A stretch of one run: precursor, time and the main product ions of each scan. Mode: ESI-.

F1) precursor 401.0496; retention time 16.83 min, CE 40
67.929 : 28%; 302.269 : 30%; 302.305 : 50%; 383.039 : 100%; 385.302 : 29%

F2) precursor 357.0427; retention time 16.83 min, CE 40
59.014 : 30%; 62.047 : 26%; 172.959 : 25%; 313.034 : 43%; 357.044 : 100%

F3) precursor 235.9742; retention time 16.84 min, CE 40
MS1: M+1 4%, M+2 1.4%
59.014 : 100%; 191.985 : 7%; 235.974 : 5%

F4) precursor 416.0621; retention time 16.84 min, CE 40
60.026 : 54%; 302.278 : 100%; 309.949 : 58%; 398.049 : 76%

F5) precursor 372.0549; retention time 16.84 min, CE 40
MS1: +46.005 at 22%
55.198 : 38%; 55.864 : 40%; 148.530 : 37%; 328.048 : 87%; 372.055 : 100%

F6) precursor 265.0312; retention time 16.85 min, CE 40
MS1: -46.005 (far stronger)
59.014 : 3%; 131.014 : 24%; 132.013 : 4%; 133.009 : 100%; 221.023 : 26%; 245.025 : 3%; 247.022 : 9%; 265.032 : 30%

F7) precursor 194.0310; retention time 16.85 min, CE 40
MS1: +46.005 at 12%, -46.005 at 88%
59.014 : 59%; 95.118 : 32%; 99.887 : 35%; 130.018 : 100%; 131.015 : 88%; 133.010 : 33%; 160.901 : 31%; 174.025 : 49%

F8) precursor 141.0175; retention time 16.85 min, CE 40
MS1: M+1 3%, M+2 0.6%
59.014 : 100%; 62.006 : 4%; 78.034 : 4%; 138.937 : 4%

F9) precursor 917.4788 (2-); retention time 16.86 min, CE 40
129.980 : 12%; 202.890 : 10%; 290.089 : 44%; 302.298 : 19%; 367.095 : 10%; 584.984 : 11%; 917.476 : 100%; 1543.826 : 12%; 1544.876 : 23%; 1545.905 : 12%

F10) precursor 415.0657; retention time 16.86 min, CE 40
139.903 : 52%; 258.873 : 53%; 272.896 : 52%; 302.289 : 66%; 374.440 : 48%; 397.054 : 100%

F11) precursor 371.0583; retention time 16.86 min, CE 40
59.014 : 57%; 99.042 : 29%; 147.169 : 34%; 154.824 : 31%; 300.878 : 34%; 311.369 : 27%; 371.058 : 100%

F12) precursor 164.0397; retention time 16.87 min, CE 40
52.450 : 17%; 111.780 : 18%; 144.033 : 100%; 145.030 : 31%

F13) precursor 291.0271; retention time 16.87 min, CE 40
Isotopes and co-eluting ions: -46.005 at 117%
131.014 : 36%; 145.030 : 58%; 167.798 : 16%; 234.058 : 14%; 247.022 : 20%; 291.028 : 100%

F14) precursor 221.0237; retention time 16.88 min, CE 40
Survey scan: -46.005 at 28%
87.007 : 3%; 89.003 : 11%; 107.013 : 1%; 160.937 : 1%; 177.016 : 2%; 178.016 : 1%; 178.948 : 1%; 179.945 : 1%; 203.013 : 2%; 221.024 : 100%

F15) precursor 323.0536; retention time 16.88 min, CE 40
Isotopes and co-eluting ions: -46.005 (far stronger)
58.022 : 70%; 118.130 : 76%; 191.033 : 66%; 302.279 : 100%

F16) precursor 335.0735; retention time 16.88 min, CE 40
66.898 : 53%; 261.845 : 64%; 303.182 : 100%

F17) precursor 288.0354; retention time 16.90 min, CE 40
71.060 : 2%; 129.023 : 2%; 130.018 : 3%; 144.033 : 2%; 157.046 : 2%; 244.029 : 3%; 276.915 : 3%; 288.036 : 100%

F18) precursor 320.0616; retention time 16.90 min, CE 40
130.017 : 23%; 130.828 : 25%; 174.025 : 61%; 175.022 : 71%; 188.043 : 32%; 189.037 : 58%; 302.051 : 100%

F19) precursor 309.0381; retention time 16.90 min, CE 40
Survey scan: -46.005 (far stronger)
131.013 : 21%; 134.034 : 17%; 175.021 : 24%; 177.016 : 100%; 291.028 : 79%; 309.042 : 22%

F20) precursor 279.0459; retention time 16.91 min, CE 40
81.922 : 11%; 131.014 : 25%; 133.009 : 100%; 147.025 : 32%; 163.097 : 13%; 218.959 : 15%; 235.042 : 18%; 279.047 : 38%

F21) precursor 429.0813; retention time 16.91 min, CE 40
64.436 : 89%; 110.389 : 89%; 312.651 : 100%

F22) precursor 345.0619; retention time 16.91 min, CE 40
55.035 : 41%; 58.039 : 41%; 258.763 : 53%; 301.052 : 46%; 302.299 : 100%; 327.050 : 61%; 345.059 : 99%

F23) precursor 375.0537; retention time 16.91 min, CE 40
87.656 : 62%; 97.295 : 73%; 178.366 : 73%; 357.043 : 100%

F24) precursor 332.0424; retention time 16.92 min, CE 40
158.897 : 9%; 196.243 : 11%; 200.020 : 8%; 239.293 : 9%; 288.035 : 60%; 289.033 : 16%; 302.293 : 18%; 314.031 : 92%; 332.042 : 100%

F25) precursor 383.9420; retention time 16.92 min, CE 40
59.014 : 100%; 104.133 : 15%; 106.144 : 14%; 172.972 : 17%; 193.965 : 23%; 207.980 : 25%; 235.975 : 56%; 246.722 : 16%; 258.060 : 18%

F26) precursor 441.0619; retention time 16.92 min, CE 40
82.974 : 34%; 160.135 : 47%; 337.146 : 40%; 441.062 : 100%

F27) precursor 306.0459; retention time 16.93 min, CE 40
130.018 : 21%; 131.014 : 30%; 174.025 : 96%; 175.021 : 82%; 218.032 : 5%; 244.028 : 13%; 262.038 : 14%; 288.035 : 100%; 289.033 : 9%; 306.046 : 28%

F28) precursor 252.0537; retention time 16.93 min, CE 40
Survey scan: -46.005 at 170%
114.038 : 59%; 121.649 : 71%; 138.190 : 72%; 147.916 : 65%; 209.976 : 100%

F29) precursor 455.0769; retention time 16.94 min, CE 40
51.721 : 41%; 120.350 : 37%; 204.379 : 39%; 209.702 : 40%; 269.415 : 39%; 294.106 : 50%; 455.074 : 100%

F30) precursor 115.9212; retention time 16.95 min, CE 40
99.926 : 40%; 100.926 : 2%; 115.921 : 100%

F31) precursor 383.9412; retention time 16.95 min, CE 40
53.352 : 15%; 55.848 : 19%; 59.014 : 100%; 72.030 : 18%; 110.511 : 16%; 128.721 : 16%; 169.671 : 15%; 180.356 : 18%; 215.322 : 16%; 235.974 : 49%

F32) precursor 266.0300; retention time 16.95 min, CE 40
131.015 : 42%; 132.013 : 86%; 133.010 : 100%; 134.008 : 60%; 135.005 : 73%; 165.975 : 36%; 222.025 : 35%

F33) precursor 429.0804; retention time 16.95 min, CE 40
50.023 : 80%; 83.867 : 91%; 182.949 : 83%; 342.169 : 100%

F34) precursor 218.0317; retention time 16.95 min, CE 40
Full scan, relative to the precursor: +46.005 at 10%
72.993 : 1%; 86.011 : 4%; 87.007 : 8%; 200.022 : 2%; 218.032 : 100%

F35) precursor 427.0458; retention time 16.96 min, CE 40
62.277 : 37%; 73.498 : 41%; 80.980 : 50%; 114.195 : 41%; 239.368 : 39%; 372.765 : 42%; 427.046 : 100%

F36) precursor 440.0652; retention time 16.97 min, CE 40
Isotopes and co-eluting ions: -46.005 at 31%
61.256 : 36%; 68.473 : 43%; 98.480 : 40%; 198.522 : 42%; 205.286 : 44%; 302.298 : 51%; 440.064 : 100%

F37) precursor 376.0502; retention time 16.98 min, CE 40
89.086 : 45%; 185.054 : 44%; 358.041 : 100%; 359.881 : 51%

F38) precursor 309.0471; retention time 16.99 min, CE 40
72.107 : 15%; 133.010 : 27%; 175.022 : 18%; 177.016 : 100%; 288.342 : 14%; 289.035 : 21%; 291.027 : 80%

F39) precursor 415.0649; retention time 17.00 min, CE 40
349.378 : 43%; 383.038 : 85%; 390.369 : 43%; 397.057 : 100%; 415.066 : 81%

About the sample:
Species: Mus musculus
Acquired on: Thermo Q Exactive HF hybrid Orbitrap
Genotype: Shank3b knockout
Material: anterior cingulate cortex
Run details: sample source: Anterior Cingulate Cortex; treatment: KO; chromatography: Reversed phase; Thermo Hypersil GOLD aQ (100 x 2.1mm,1.9um)
Project: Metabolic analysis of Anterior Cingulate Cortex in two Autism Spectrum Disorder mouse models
